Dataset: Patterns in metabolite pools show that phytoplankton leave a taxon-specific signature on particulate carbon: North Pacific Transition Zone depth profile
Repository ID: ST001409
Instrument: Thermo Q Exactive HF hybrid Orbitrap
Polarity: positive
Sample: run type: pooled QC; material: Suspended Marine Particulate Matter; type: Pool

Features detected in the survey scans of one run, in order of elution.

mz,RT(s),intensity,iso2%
172.144,649,1.7e5,-
558.051,649,1.6e5,-
122.072,649,1.4e5,-
138.103,649,1.2e5,-
86.097,649,1.0e5,-
134.118,649,1.0e5,-
230.150,649,8.8e4,-
791.570,649,7.3e4,-
870.578,649,7.1e4,-
227.537,649,6.4e4,-
127.123,649,5.8e4,-
822.068,649,4.9e4,-
709.572,649,4.8e4,-
154.098,649,4.6e4,-
447.551,649,4.4e4,-
172.108,649,4.0e4,-
137.071,649,3.8e4,-
790.575,649,3.5e4,-
663.059,649,3.4e4,-
416.556,650,2.2e5,-
121.076,650,1.9e5,-
194.104,650,1.7e5,-
137.063,650,1.5e5,-
114.103,650,1.4e5,-
139.098,650,1.3e5,-
115.087,650,1.2e5,-
120.102,650,1.1e5,-
135.092,650,8.7e4,-
117.102,650,8.6e4,-
158.129,650,6.8e4,-
362.555,650,6.1e4,-
170.129,650,5.9e4,-
82.066,650,5.6e4,-
128.082,650,5.4e4,-
549.564,650,5.0e4,-
423.546,650,4.8e4,-
339.548,650,4.6e4,-
338.549,650,4.4e4,-
142.098,650,4.3e4,-
367.048,650,3.5e4,-
766.071,650,3.4e4,-
127.098,651,1.3e5,-
502.051,651,8.7e4,-
100.087,651,8.2e4,-
111.039,651,5.8e4,-
418.054,651,5.4e4,-
116.082,651,5.1e4,-
122.547,652,8.5e4,-
284.048,652,3.7e4,-
474.552,653,1.3e5,-
211.984,653,1.2e5,-
577.563,653,1.1e5,-
825.064,653,7.2e4,-
190.108,653,7.1e4,-
659.066,653,5.6e4,-
168.961,653,4.7e4,-
161.063,653,4.6e4,-
98.985,653,4.4e4,-
102.034,653,3.4e4,-
104.082,654,2.1e5,-
471.557,654,1.9e5,-
209.987,654,1.4e5,-
879.065,654,1.2e5,-
500.054,654,1.2e5,-
232.044,654,1.1e5,-
606.561,654,1.1e5,-
602.068,654,9.8e4,-
609.557,654,5.4e4,-
666.054,654,5.3e4,-
199.014,654,5.2e4,-
476.549,654,4.9e4,-
557.552,654,4.3e4,-
741.099,654,4.0e4,-
579.061,654,3.5e4,-
687.562,654,3.5e4,-
580.060,654,3.3e4,-
575.567,654,3.2e4,-
140.011,654,3.1e4,-
664.058,655,1.5e5,-
740.567,655,1.1e5,-
156.033,655,9.4e4,-
605.562,655,9.1e4,-
821.070,656,2.1e5,-
819.073,656,1.8e5,-
548.067,656,1.0e5,-
576.565,656,6.7e4,-
794.568,656,6.7e4,-
446.553,656,5.7e4,-
315.543,656,4.5e4,-
818.076,656,3.5e4,-
656.070,657,2.1e5,-
551.561,657,2.0e5,-
473.554,657,2.0e5,-
711.569,657,2.0e5,-
578.562,657,1.9e5,-
610.056,657,1.9e5,-
367.547,657,1.6e5,-
716.562,657,1.6e5,-
314.544,657,1.3e5,-
875.572,657,1.3e5,-
